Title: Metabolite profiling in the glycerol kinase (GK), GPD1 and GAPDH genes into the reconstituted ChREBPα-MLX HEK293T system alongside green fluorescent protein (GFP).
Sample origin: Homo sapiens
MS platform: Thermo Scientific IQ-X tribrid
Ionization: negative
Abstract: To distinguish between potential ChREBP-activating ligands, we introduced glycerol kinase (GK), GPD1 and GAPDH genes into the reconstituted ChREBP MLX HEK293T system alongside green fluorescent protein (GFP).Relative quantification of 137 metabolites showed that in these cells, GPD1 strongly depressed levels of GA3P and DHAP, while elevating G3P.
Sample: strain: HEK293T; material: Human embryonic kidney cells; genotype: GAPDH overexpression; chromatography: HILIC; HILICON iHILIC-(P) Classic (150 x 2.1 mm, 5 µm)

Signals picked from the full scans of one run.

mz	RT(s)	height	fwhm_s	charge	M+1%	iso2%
255.160	89	2.1e5	4	-	-	-
285.207	89	1.9e5	4	-	-	-
122.968	89	1.9e5	4	-	-	-
160.949	89	1.9e5	4	-	-	-
96.960	89	1.8e5	4	-	-	-
229.181	89	1.7e5	6	-	-	-
299.186	89	1.7e5	6	-	-	-
285.134	89	1.7e5	12	-	-	-
283.155	89	1.6e5	6	-	-	-
313.165	89	1.5e5	6	-	-	-
135.945	89	1.5e5	90	-	-	-
165.055	89	1.4e5	4	-	-	-
72.970	89	1.4e5	4	-	-	-
299.150	89	1.4e5	24	1	21	-
297.134	89	1.4e5	21	-	-	-
315.145	89	1.3e5	27	-	-	-
269.139	89	1.3e5	12	-	-	-
243.160	89	1.3e5	4	-	-	-
269.176	89	1.3e5	4	-	-	-
182.931	89	1.3e5	4	-	-	-
281.139	89	1.2e5	4	-	-	-
283.119	89	1.2e5	19	-	-	-
115.004	89	1.2e5	4	-	-	-
191.071	89	1.2e5	4	-	-	-
259.936	89	1.2e5	4	-	-	-
297.171	89	1.0e5	4	-	-	-
267.124	89	1.0e5	7	-	-	-
283.264	89	1.0e5	4	-	-	-
313.129	89	9.8e4	21	-	-	-
197.155	89	9.7e4	4	-	-	-
75.009	89	9.7e4	4	-	-	-
299.113	89	9.5e4	21	-	-	-
311.150	89	9.4e4	4	-	-	-
163.123	89	9.2e4	4	-	-	-
165.019	89	9.2e4	18	-	-	-
223.097	89	9.0e4	6	-	-	-
247.082	89	8.7e4	4	-	-	-
287.150	89	8.7e4	27	-	-	-
309.171	89	8.6e4	4	-	-	-
169.098	89	8.2e4	85	-	-	-
271.191	89	8.0e4	6	-	-	-
327.145	89	7.5e4	13	-	-	-
303.109	89	7.4e4	16	-	-	-
257.176	89	7.3e4	6	-	-	-
225.149	89	7.2e4	4	-	-	-
281.103	89	6.6e4	13	-	-	-
285.171	89	6.4e4	12	-	-	-
118.958	89	6.4e4	4	-	-	-
295.155	89	6.4e4	4	-	-	-
325.166	89	6.2e4	4	-	-	-
267.160	89	6.2e4	4	-	-	-
144.975	89	6.1e4	4	-	-	-
327.181	89	5.4e4	22	-	-	-
267.087	89	4.9e4	12	-	-	-
325.129	89	4.8e4	12	-	-	-
343.212	89	4.7e4	13	-	-	-
295.119	89	4.7e4	12	-	-	-
309.134	89	4.5e4	7	-	-	-
311.114	89	4.5e4	16	-	-	-
293.176	89	4.5e4	4	-	-	-
353.160	89	4.3e4	4	-	-	-
341.197	89	4.2e4	21	-	-	-
166.957	89	4.1e4	4	-	-	-
343.176	89	4.1e4	30	-	-	-
251.092	89	4.0e4	13	-	-	-
265.108	89	3.9e4	7	-	-	-
339.145	89	3.8e4	19	-	-	-
371.171	89	3.8e4	21	-	-	-
323.150	89	3.7e4	18	-	-	-
339.181	89	3.5e4	4	-	-	-
223.134	89	3.2e4	7	-	-	-
371.207	89	3.1e4	24	-	-	-
355.140	89	2.8e4	13	-	-	-
122.025	89	2.8e4	27	-	-	-
369.155	89	2.5e4	7	-	-	-
145.062	89	2.2e4	12	-	-	-
283.082	89	2.2e4	7	-	-	-
227.129	90	2.1e5	12	-	-	-
199.134	90	1.6e5	7	-	-	-
211.134	90	1.2e5	6	-	-	-
178.027	90	1.1e5	7	-	-	-
498.289	90	1.1e5	6	-	-	-
167.108	90	9.0e4	15	-	-	-
183.139	90	8.5e4	6	-	-	-
329.233	90	3.2e4	9	-	-	-
116.035	90	2.1e4	6	-	-	-
151.134	92	1.3e5	4	-	-	-
239.129	92	1.2e5	9	-	-	-
211.061	92	8.8e4	12	-	-	-
169.123	92	8.0e4	12	-	-	-
388.155	92	5.6e4	7	-	-	-
409.236	92	3.5e4	7	-	-	-
201.113	93	1.9e5	12	-	-	-
169.014	93	1.7e5	6	-	-	-
287.223	93	1.2e5	7	-	-	-
125.024	93	6.3e4	7	-	-	-
149.108	93	5.1e4	7	-	-	-
395.256	93	5.1e4	7	-	-	-
239.059	93	4.6e4	12	-	-	-
249.134	93	3.7e4	12	-	-	-
